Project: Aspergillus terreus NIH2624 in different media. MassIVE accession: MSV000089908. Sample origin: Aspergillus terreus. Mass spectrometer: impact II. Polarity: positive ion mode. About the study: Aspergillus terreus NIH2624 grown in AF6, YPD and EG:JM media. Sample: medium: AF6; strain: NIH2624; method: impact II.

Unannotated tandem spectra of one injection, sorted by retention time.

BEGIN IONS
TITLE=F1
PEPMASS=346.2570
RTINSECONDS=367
132.9341 350
147.1130 291
151.0704 392
155.1004 303
165.1232 449
172.1288 437
176.9266 604
183.1332 414
194.9362 484
199.0140 277
200.1600 543
204.9319 999
236.0711 291
238.1079 275
254.0804 472
256.1203 400
267.0999 388
276.8932 442
END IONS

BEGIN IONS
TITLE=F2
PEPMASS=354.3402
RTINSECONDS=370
133.0948 267
141.9548 298
149.0898 320
153.0851 251
154.1164 251
195.0615 251
195.1337 456
200.1145 273
211.1406 487
227.0540 289
239.0298 273
244.0615 264
261.0315 270
281.2642 270
306.2788 518
321.2183 289
337.2957 267
352.2423 999
END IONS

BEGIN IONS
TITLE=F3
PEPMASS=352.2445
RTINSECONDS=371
127.0889 55
143.1192 40
171.1510 50
172.1282 44
185.1680 50
199.1834 46
227.2162 54
241.2317 61
245.2263 40
283.2786 52
309.2957 86
311.3115 983
312.3141 271
313.3084 59
329.3224 999
330.3252 265
350.2297 62
352.2451 457
END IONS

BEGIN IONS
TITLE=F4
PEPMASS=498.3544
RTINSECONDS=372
140.1023 125
154.1175 546
155.1217 121
157.1291 319
170.1134 79
171.1446 999
172.1482 115
199.1760 68
289.2256 76
292.1891 110
307.2370 281
308.2399 98
309.2167 161
310.2004 81
311.2306 141
325.2473 100
327.2254 219
328.2311 100
END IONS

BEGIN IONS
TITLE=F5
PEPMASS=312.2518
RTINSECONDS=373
123.0741 149
133.0949 143
137.9577 170
151.1078 280
154.1165 143
155.1019 999
163.1070 135
166.8963 280
167.1391 119
172.1264 203
179.1384 184
184.9082 129
210.0742 175
224.0550 124
230.0832 168
237.8322 129
256.2621 441
277.2146 230
END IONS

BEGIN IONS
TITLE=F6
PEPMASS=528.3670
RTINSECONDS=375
133.0815 59
153.1340 58
154.1180 689
155.1207 54
170.1121 54
171.1448 999
172.1471 90
185.1598 46
210.0761 40
305.2208 168
306.2042 130
315.0481 48
323.2318 410
324.2349 205
341.2434 353
342.2473 135
521.0931 68
521.5957 41
END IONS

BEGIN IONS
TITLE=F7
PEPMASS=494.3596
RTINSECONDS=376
154.1181 682
157.1273 490
171.1445 999
202.8050 237
211.1400 322
225.0391 315
226.0509 296
298.0805 211
299.0871 319
304.0567 241
307.2371 759
308.2397 196
309.2159 488
313.0727 208
315.0858 351
316.0894 274
324.2624 362
327.2267 312
END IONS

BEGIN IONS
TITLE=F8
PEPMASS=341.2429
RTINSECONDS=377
121.0968 164
133.0601 295
135.0750 270
155.1009 219
159.1112 170
165.0858 171
176.9232 190
178.1189 999
179.1215 233
194.9360 307
204.9336 251
217.9521 341
283.0539 171
293.1698 279
303.2817 156
337.1978 693
338.2014 282
339.2026 145
END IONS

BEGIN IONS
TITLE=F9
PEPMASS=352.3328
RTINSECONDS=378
121.0608 642
167.0799 589
168.1354 589
177.0845 781
181.0445 999
201.8829 556
202.0583 529
208.8973 893
211.1391 867
212.1590 708
213.1971 682
227.1983 914
234.1140 609
254.8647 847
257.8752 556
258.0462 556
267.0826 748
350.2310 688
END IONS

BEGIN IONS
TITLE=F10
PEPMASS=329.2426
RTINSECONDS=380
154.1185 197
172.1290 956
201.9527 245
225.9350 197
255.0648 205
263.2336 220
265.0714 211
275.1993 342
277.2142 746
285.2762 398
291.1928 428
292.2234 271
293.2108 355
295.2233 300
311.0819 243
312.2125 391
326.2935 302
327.1797 999
END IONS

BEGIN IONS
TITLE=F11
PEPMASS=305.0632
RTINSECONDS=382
147.0765 155
151.0705 176
176.9258 376
194.9368 872
204.9324 999
205.9323 148
217.9530 951
218.9550 147
219.9824 123
254.8666 285
261.1090 329
262.0266 320
264.0247 146
266.0817 121
272.8762 115
290.2096 136
302.0568 186
303.2778 151
END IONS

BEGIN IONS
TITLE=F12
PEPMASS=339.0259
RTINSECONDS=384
155.1017 525
170.1125 427
171.1451 315
172.1281 688
217.9537 999
234.1460 254
261.2200 359
265.0735 308
282.2791 467
289.1766 427
302.0586 718
320.0729 292
325.2907 786
336.1959 295
336.2290 358
336.2481 308
337.1956 763
339.0253 336
END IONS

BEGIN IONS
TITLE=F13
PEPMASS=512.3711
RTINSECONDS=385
154.1179 604
155.1212 38
170.1127 50
171.1444 999
172.1278 37
172.1475 133
174.9470 40
194.1107 36
202.9526 62
215.9729 91
305.2212 81
306.2066 61
308.2199 69
323.2336 237
325.2485 225
326.2517 71
341.2420 149
387.1647 118
END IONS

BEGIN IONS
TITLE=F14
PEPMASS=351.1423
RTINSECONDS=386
113.0724 216
151.0700 181
163.0703 172
166.9404 177
174.0570 172
182.1502 999
183.1517 258
187.0912 187
203.0641 221
207.9678 252
211.1410 232
227.0555 196
227.1966 291
238.0808 276
245.0779 298
245.1134 287
263.0880 672
264.0902 177
END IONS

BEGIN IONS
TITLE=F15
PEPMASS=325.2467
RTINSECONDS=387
133.0955 463
151.0704 472
151.1086 716
154.1186 999
157.0975 486
165.0506 558
165.1219 468
172.8573 472
180.9401 779
190.9277 472
193.1178 702
196.9341 716
216.9618 661
223.0727 706
223.7693 531
245.8905 594
275.1996 576
279.0887 702
END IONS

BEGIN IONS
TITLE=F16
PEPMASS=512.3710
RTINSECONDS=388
154.1180 513
155.1212 65
171.1448 999
172.1472 100
305.2207 88
306.2052 56
307.2373 32
308.2215 42
323.2316 200
324.2164 49
324.2339 43
325.2471 211
326.2519 38
341.2438 124
342.2460 31
387.1656 71
END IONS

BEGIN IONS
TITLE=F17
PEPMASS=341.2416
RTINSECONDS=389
132.9351 437
133.9237 124
138.1233 107
139.0699 115
148.9308 171
154.1175 329
155.1009 157
158.9252 217
176.9262 820
194.9358 999
196.0606 153
204.9327 853
205.9338 139
217.9534 265
240.2282 162
247.0061 153
261.0889 96
339.1279 125
END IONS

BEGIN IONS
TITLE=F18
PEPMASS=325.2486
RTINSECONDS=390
155.1020 325
171.1450 381
172.1293 485
193.1185 698
208.9395 215
263.0896 325
273.1833 270
275.1990 740
277.2146 371
279.0895 245
285.2771 483
287.9773 241
289.1776 330
291.1946 513
292.2259 946
293.2094 999
294.2413 230
310.2358 908
END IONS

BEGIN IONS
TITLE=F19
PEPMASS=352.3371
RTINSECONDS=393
127.0890 117
151.0710 121
154.1180 999
160.9853 162
166.8964 127
168.8928 100
169.1365 154
171.0758 122
182.1493 306
187.1408 112
189.9583 173
189.9780 114
205.1181 103
207.9255 177
207.9686 106
225.9334 104
227.1973 194
350.2296 187
END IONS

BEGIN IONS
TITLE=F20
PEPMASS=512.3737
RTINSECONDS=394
154.1175 655
170.1138 116
171.1450 990
182.1486 110
192.9580 136
199.1754 110
202.9524 156
211.1388 137
215.9728 430
262.0244 145
309.2245 115
325.2479 242
387.1647 999
388.1702 138
389.1711 116
404.7915 112
457.2471 215
458.2441 110
END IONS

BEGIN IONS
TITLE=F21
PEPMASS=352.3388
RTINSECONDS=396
137.0907 500
140.9798 367
154.1178 999
155.1021 371
155.1220 310
166.8963 420
184.9085 344
186.9043 367
187.1078 507
190.9536 367
194.1086 390
207.9232 435
207.9731 337
208.9013 318
215.0659 337
225.9344 333
248.8317 344
260.0377 375
END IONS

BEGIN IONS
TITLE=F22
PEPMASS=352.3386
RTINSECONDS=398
135.0749 640
139.0716 555
154.1181 849
171.1437 856
183.1519 771
187.9629 783
189.9568 718
190.9514 588
204.9330 692
209.8973 588
210.0750 797
217.9638 999
222.8892 712
225.0389 979
227.1960 646
244.9204 653
247.0659 620
295.2765 725
END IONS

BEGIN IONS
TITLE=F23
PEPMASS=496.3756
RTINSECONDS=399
154.1177 496
155.1220 45
170.1143 47
171.1450 999
172.1291 124
172.1478 113
182.0857 41
182.1493 42
197.0466 42
246.0385 49
248.0479 60
298.0814 42
307.2362 45
308.2186 85
325.2465 200
326.2483 76
342.8838 44
441.8027 54
END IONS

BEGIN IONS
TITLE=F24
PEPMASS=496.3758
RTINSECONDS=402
154.1179 470
155.1013 72
155.1208 75
171.1447 999
172.1289 72
172.1463 108
194.1107 87
257.0774 44
263.1236 44
265.0747 44
307.2344 68
308.2211 103
311.1635 48
315.0830 40
325.2469 313
326.2502 54
382.1674 57
441.8024 46
END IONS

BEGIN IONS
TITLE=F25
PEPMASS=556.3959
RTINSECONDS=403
154.1186 198
171.1442 853
182.1488 863
199.1770 999
200.1772 295
262.0270 174
265.0831 155
323.2304 206
325.2447 267
333.2541 436
334.2363 262
341.2427 182
342.2462 196
351.2641 793
352.2508 165
369.2734 504
370.2800 203
387.1655 255
END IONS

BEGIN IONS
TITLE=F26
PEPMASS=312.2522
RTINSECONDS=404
128.9565 317
141.1220 412
155.1018 590
161.1277 475
165.1205 322
169.0131 320
175.1075 369
186.9075 314
189.9572 300
212.1973 334
237.8782 305
245.8944 305
250.8950 366
255.0988 999
256.1084 305
256.2621 397
275.1978 311
283.0621 383
END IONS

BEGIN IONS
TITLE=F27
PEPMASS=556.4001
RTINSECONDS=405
154.1182 366
170.1140 115
171.1444 999
172.1292 69
172.1484 136
182.1505 89
194.1111 123
305.2198 67
323.2310 290
324.2326 71
325.2452 157
333.2530 87
334.2373 109
341.2436 314
342.2471 80
351.2653 157
369.2733 174
387.1646 154
END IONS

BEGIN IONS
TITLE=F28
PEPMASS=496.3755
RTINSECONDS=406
154.1180 413
155.1220 58
171.1447 999
172.1483 38
307.2360 78
308.2200 42
315.0847 40
325.2475 224
326.2507 71
END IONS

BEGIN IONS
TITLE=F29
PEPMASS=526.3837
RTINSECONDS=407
154.1179 621
157.1289 202
168.1339 182
170.1140 253
171.1446 999
172.1473 260
185.1599 284
194.1113 334
205.9903 156
225.0403 238
276.2314 146
301.0304 151
308.2224 158
311.2288 161
335.2697 181
339.2613 148
341.2426 184
378.1394 151
END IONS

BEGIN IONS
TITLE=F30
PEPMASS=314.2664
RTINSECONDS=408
155.1021 280
161.1275 145
169.1179 154
170.1119 153
172.1284 490
193.1168 158
225.0405 295
256.2614 229
263.2353 174
276.2001 151
277.2147 999
278.2168 153
279.2294 574
294.2410 330
295.2256 422
296.2560 158
300.0589 179
312.3255 328
END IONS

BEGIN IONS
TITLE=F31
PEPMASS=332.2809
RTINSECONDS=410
151.0919 189
172.1289 675
200.1597 198
207.9246 293
259.2013 166
270.2418 163
272.8759 323
275.1974 201
277.2141 999
278.2196 335
278.2444 238
279.2302 863
280.2328 212
294.2399 440
296.2551 444
329.0995 239
330.1951 187
330.2615 181
END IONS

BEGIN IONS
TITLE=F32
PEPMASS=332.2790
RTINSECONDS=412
125.0913 318
135.1118 473
137.0911 419
143.0814 356
147.1122 331
151.0693 290
151.1066 643
155.1015 372
159.1111 422
166.8964 999
167.1390 325
168.8611 460
178.0224 290
184.9087 328
211.0583 296
261.2179 343
267.8374 359
295.1917 479
END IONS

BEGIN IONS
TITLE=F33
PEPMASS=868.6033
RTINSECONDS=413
140.0660 64
171.1449 164
194.1107 99
208.1258 62
307.2383 357
308.2425 59
321.2520 58
324.2160 127
324.2630 111
327.2291 50
341.2426 999
346.0108 47
356.2603 49
398.1520 50
476.3524 72
494.3604 574
495.3656 102
564.3782 51
END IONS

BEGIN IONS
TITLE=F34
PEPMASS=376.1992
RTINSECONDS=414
155.1012 463
170.1141 323
172.1278 817
194.1116 465
200.1610 456
229.1404 456
278.2449 366
279.2290 493
291.1947 702
292.2243 420
294.2419 586
296.2570 999
308.2184 359
313.2040 284
337.2186 291
341.1949 309
342.2018 284
376.2039 872
END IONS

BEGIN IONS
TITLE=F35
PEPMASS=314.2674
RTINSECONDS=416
137.0912 618
141.0869 529
147.1129 439
155.1018 968
161.1267 408
167.0117 421
168.8614 493
172.1284 685
177.0505 524
177.1592 403
183.1338 578
208.0626 542
219.1707 524
225.0524 435
239.1036 408
256.2614 999
257.2652 385
312.3217 390
END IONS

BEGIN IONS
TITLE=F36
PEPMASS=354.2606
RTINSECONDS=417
135.0758 368
161.0910 441
181.9974 374
186.1490 408
194.1113 386
198.0349 267
207.9677 389
210.1069 352
221.1482 355
224.1980 322
238.0451 355
242.0363 380
249.2542 270
275.1982 291
284.0980 267
351.2292 273
352.2463 423
354.2598 999
END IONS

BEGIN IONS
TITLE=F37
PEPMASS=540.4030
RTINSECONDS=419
154.1178 256
155.1225 123
171.1447 577
172.1484 123
182.1499 999
199.1397 128
199.1766 673
200.1791 113
262.0279 70
292.2256 59
310.1571 70
325.2476 154
333.2508 169
336.2509 58
351.2630 185
352.2662 135
353.2803 202
369.2746 166
END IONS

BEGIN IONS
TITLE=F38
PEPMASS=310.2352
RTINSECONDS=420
121.0989 370
141.1220 411
155.1000 390
156.0052 440
161.1278 625
164.8687 489
166.8962 999
168.8630 526
169.0147 403
190.8336 535
227.1763 366
227.8809 473
237.0540 452
243.0225 370
247.2039 617
250.8974 473
275.2007 358
294.2141 403
END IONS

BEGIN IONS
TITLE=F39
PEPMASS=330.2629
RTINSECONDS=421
155.1019 280
169.1180 244
170.1125 229
172.1277 284
184.1291 165
186.1450 473
243.2077 191
259.2051 145
261.2188 377
275.1989 199
277.2141 999
278.2189 261
279.2297 903
280.2332 240
292.2255 139
293.2106 269
294.2414 693
296.2567 487
END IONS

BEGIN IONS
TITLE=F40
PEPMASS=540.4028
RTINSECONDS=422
154.1174 534
171.1445 999
172.1470 89
182.1498 260
199.1761 473
225.0501 99
231.0321 71
262.0276 157
282.2777 76
308.2178 85
323.2317 144
325.2492 231
333.2511 116
334.2372 230
341.2455 70
351.2629 181
353.2786 192
369.2743 260
END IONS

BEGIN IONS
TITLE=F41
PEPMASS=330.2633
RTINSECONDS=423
119.0802 718
121.0947 452
131.0801 446
135.1111 666
141.0862 605
149.0909 999
151.1072 698
155.1021 478
159.1122 568
163.1078 452
164.8672 391
165.1235 544
169.1185 799
173.1275 516
174.1300 400
217.1918 498
231.2082 408
235.8319 402
END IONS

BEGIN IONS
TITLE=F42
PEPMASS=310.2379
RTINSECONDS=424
137.0907 629
139.9868 383
149.0920 439
159.0757 693
162.8292 388
164.8676 999
165.1234 573
191.1395 517
197.1131 521
203.9002 409
209.1140 491
210.8711 400
220.9960 392
242.9647 396
261.1803 388
268.9103 422
275.1964 603
308.2177 517
END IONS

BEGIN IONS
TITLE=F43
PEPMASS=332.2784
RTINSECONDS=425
121.0964 607
123.0745 267
123.1114 259
133.0955 257
135.1115 266
139.1060 482
145.0963 343
149.0909 450
155.1022 999
167.1389 266
169.1177 329
177.1586 281
183.1342 436
233.2228 296
243.2078 458
251.2355 250
261.2193 410
279.2310 329
END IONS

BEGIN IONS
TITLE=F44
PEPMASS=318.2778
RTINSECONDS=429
203.1391 143
219.1709 999
220.1746 154
END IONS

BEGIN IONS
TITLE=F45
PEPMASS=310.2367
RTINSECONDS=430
172.1285 168
175.1438 178
247.2020 184
254.8659 194
259.2044 190
272.8782 162
273.1841 214
275.1993 586
277.2149 999
278.2166 183
279.2299 510
291.1933 461
292.2245 164
293.2104 930
294.2126 183
295.2243 298
308.2198 315
310.2348 482
END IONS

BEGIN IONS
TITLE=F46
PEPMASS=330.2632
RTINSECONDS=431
127.1066 625
137.0905 591
141.0852 580
142.1176 546
149.0913 743
151.1090 709
153.1224 802
155.1023 866
163.1076 561
166.8953 561
167.1021 635
170.1140 566
191.9828 640
209.8217 620
217.1918 999
231.2049 645
240.9684 650
261.2164 664
END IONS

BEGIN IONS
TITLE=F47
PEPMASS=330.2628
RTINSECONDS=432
121.0956 648
123.1115 496
127.0693 500
133.0975 667
135.1108 656
139.1059 534
141.0853 568
147.1125 888
149.0920 999
149.1277 560
155.1008 690
169.1172 793
171.1152 500
179.1374 827
203.1028 557
259.2009 515
261.2167 675
293.2105 602
END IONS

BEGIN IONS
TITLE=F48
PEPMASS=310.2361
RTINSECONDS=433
179.1029 190
247.2032 300
272.8783 212
273.1835 299
275.1985 997
276.2019 214
277.2143 999
279.2318 779
290.2088 222
291.1940 324
292.2256 218
293.2096 990
294.2126 246
294.2409 512
295.2249 390
296.2561 245
308.2190 584
310.2365 278
END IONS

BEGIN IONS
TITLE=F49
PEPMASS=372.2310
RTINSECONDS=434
133.0941 281
135.1127 286
154.9975 302
155.1040 273
163.1064 432
172.0035 289
173.1286 299
177.1208 278
212.9552 286
230.0370 338
248.0491 294
261.0177 284
268.2642 307
271.0992 367
276.0402 603
278.9603 999
279.0284 427
296.9961 632
END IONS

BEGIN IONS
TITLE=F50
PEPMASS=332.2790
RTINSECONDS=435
121.0968 266
125.0900 124
132.0965 203
135.1111 205
141.0852 182
141.1236 136
145.0967 172
149.1265 129
153.0854 125
155.1022 197
163.1080 159
163.1423 121
181.1541 118
183.1337 137
227.1975 999
228.2006 184
243.2076 140
251.2341 356
END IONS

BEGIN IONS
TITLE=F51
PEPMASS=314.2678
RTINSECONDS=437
109.0947 58
121.0941 84
144.9540 60
145.0946 68
155.1021 102
169.0128 67
171.1134 95
172.1276 65
177.1244 72
184.0361 62
203.1381 94
212.8641 67
219.1716 999
220.1742 204
224.0331 58
242.0428 97
256.2616 101
312.3262 63
END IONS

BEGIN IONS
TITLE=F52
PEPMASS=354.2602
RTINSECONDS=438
213.1994 45
227.2159 47
275.1984 92
292.2258 133
293.2095 105
293.2277 49
294.2398 46
309.2968 89
310.2352 54
311.3116 923
312.3138 251
329.3226 999
330.3254 318
331.3257 55
339.2336 99
352.2448 156
352.3392 394
354.2615 160
END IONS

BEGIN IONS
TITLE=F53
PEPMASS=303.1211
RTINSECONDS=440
128.8655 307
137.0553 297
139.0704 260
148.9300 534
153.1228 237
165.0498 302
165.1239 258
172.8568 581
173.8625 235
176.9257 249
180.8612 316
194.9369 358
200.8659 270
204.1695 230
204.9323 253
210.0753 309
213.0509 999
285.1105 239
END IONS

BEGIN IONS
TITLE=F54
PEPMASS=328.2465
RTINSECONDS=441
119.0814 473
121.0972 581
135.1118 528
149.0910 999
149.1273 485
153.0854 395
155.1024 503
162.8273 404
169.1184 500
179.1407 475
180.8632 415
186.1436 408
235.8326 554
259.2016 404
277.2136 392
279.0907 667
291.1938 515
293.2092 468
END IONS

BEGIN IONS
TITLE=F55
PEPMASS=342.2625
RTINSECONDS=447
119.0800 72
135.1117 57
145.0966 48
147.1115 54
149.1278 43
155.1013 110
157.0982 42
169.1176 41
170.1136 42
172.1297 43
175.1418 45
183.1705 53
240.2296 999
241.2323 179
243.2084 42
261.2190 66
308.2926 365
309.2965 96
END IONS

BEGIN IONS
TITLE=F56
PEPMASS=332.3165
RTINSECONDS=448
119.0800 316
123.1112 404
131.0789 316
145.0959 287
155.1007 328
166.8974 548
184.9066 331
188.1236 290
188.8653 369
190.9947 369
201.9522 316
227.1968 999
254.8671 384
267.8432 310
270.2759 378
271.0958 445
272.2863 293
330.3008 287
END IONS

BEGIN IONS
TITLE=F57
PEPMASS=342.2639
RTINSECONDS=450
121.0606 83
123.0749 50
133.0965 74
135.0745 54
137.0903 58
155.1018 95
161.1289 60
168.1423 50
172.1282 82
183.1713 51
194.9368 55
204.9321 86
227.1979 69
240.2289 999
241.2333 111
308.2932 275
309.2957 126
323.0563 60
END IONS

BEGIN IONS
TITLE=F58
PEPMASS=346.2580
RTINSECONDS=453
119.0786 91
125.0903 115
135.0758 116
137.0909 158
139.0708 190
147.1110 93
155.1020 199
172.1282 125
177.1215 113
194.9361 103
200.1610 115
227.1961 131
240.2296 999
241.2322 237
246.1415 94
260.0674 185
306.0739 115
308.2947 135
END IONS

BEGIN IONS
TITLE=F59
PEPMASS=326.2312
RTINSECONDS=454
155.1018 754
158.1128 244
169.1179 174
170.1135 252
172.1288 999
179.1389 150
185.1129 240
202.1394 330
257.1860 151
263.2346 275
273.1833 144
275.1985 405
277.2148 661
282.2763 211
291.1940 214
292.2256 144
293.2100 559
294.2413 359
END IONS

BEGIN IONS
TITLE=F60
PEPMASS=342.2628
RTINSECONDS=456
121.0951 89
125.0905 136
131.9250 107
133.0959 96
135.1129 86
137.0904 82
149.0907 116
152.1020 81
155.1021 261
167.1401 89
169.1176 185
172.1273 86
194.9359 94
214.8023 110
226.2500 263
240.2294 999
241.2312 99
243.2080 151
END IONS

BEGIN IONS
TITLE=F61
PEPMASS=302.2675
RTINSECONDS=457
117.0643 69
123.0390 67
132.9342 136
135.0753 122
139.0705 77
147.1107 87
151.0701 80
163.0711 999
164.0746 88
172.8571 131
176.9361 59
190.8663 84
194.9368 92
204.9316 106
224.2358 68
241.2135 549
256.2625 129
283.1322 66
END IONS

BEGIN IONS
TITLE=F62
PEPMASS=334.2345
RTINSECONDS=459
109.0949 324
139.1057 288
153.0856 328
154.9972 486
155.1025 632
169.0126 334
170.0051 311
172.8578 596
182.8808 331
206.1106 430
227.1994 450
228.8867 397
230.8877 318
237.8338 370
249.8288 635
254.8654 999
267.8410 334
331.2113 304
END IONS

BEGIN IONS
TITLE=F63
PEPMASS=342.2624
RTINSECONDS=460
121.0976 161
137.0928 257
140.9804 140
142.1178 245
147.0747 178
149.1285 242
154.1166 148
155.1014 480
161.1272 181
179.1385 186
183.1701 143
193.1190 140
195.1330 142
240.2301 999
241.2335 219
243.2063 146
261.2193 160
283.2613 213
END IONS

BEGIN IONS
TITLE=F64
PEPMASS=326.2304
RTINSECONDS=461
155.1024 331
170.1132 460
172.1281 504
185.1126 241
242.7970 255
245.2252 357
263.1990 239
263.2350 497
273.1838 292
275.1985 867
277.2143 863
280.2624 311
282.2762 259
289.1771 292
291.1930 678
292.2254 467
293.2104 999
294.2416 398
END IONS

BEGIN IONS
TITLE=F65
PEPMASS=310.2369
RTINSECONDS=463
137.0910 423
139.1062 346
141.0862 240
147.1122 372
151.1064 388
161.0919 387
161.1266 316
163.1071 615
165.1230 561
173.1286 459
175.1066 415
181.1185 232
193.1549 250
195.1327 328
247.2038 412
249.2168 244
268.2615 999
275.1985 449
END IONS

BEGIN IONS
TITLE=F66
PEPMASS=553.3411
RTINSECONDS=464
170.1153 677
171.1450 907
194.1122 944
227.0568 644
231.0636 511
262.0271 663
270.1838 529
277.2128 999
288.0428 470
292.2249 635
294.2431 548
309.1508 654
316.9093 833
332.2181 511
338.1733 571
355.0696 465
401.0018 640
507.5334 502
END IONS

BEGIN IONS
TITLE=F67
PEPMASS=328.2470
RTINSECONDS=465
119.0804 278
121.0963 311
125.0904 341
137.0920 347
141.0857 563
145.0978 328
147.1119 565
154.1185 306
155.1017 949
161.1274 298
165.0867 369
165.1225 375
169.0128 322
215.8857 280
227.1971 322
249.8291 515
268.2625 999
277.2169 280
END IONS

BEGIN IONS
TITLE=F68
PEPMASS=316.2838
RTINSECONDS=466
119.0805 264
121.0955 269
123.1120 284
133.0962 279
135.1115 209
147.1124 490
148.1156 299
149.1273 319
155.1017 341
165.1233 226
175.1429 193
179.1382 999
180.1426 539
217.1925 292
219.1714 654
245.2231 193
268.2623 253
278.2174 281
END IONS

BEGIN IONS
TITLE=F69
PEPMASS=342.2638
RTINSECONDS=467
122.0991 146
135.1135 339
145.0961 196
151.1064 149
155.1014 313
159.1123 178
163.1441 160
172.1279 180
176.9265 190
179.1397 168
194.9384 143
204.9318 147
217.1906 290
240.2290 999
241.2328 240
247.2007 145
261.2222 154
340.3562 194
END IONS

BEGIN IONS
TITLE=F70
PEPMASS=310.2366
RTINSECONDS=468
121.0953 204
133.0956 376
137.0916 149
145.0961 185
147.1116 483
151.1073 413
155.1025 199
161.1269 158
165.1228 414
173.1283 188
179.1387 999
180.1423 175
195.1335 259
231.2074 293
275.1984 218
276.2017 154
277.2156 399
293.2083 271
END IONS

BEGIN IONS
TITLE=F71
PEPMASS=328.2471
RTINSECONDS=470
121.0966 860
123.0745 752
133.0594 511
135.1117 808
137.0915 999
147.1129 538
149.0911 725
149.1268 729
151.1076 735
161.1286 739
162.8285 511
163.0704 679
177.1230 851
179.1374 511
181.1548 630
249.2163 531
268.2600 580
277.2157 679
END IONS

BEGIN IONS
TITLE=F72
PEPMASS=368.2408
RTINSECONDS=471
121.0603 312
147.1122 226
151.0919 320
155.1019 306
180.0956 253
194.1120 999
206.1120 539
210.0055 216
210.1054 450
225.0401 232
235.1153 295
244.7910 218
252.1163 339
268.2628 922
308.1987 255
308.2930 553
320.2554 266
334.2321 344
END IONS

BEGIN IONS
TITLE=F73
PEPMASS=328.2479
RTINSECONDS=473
133.0952 670
135.0754 425
137.0906 790
147.1108 467
149.0931 423
151.1067 905
155.1005 960
158.1129 571
165.0869 621
165.1224 697
169.1195 517
195.1353 521
209.1495 436
217.1915 428
227.8372 462
249.8267 451
275.1989 519
277.2147 999
END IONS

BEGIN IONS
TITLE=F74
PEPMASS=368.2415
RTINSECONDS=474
151.0918 403
155.9904 189
168.0178 162
183.9873 156
194.1115 531
206.1122 606
210.0058 190
210.1060 363
235.1164 164
244.7894 246
248.8514 177
252.1165 380
259.1649 165
268.2621 721
283.2591 156
308.2939 999
309.2982 201
332.2183 173
END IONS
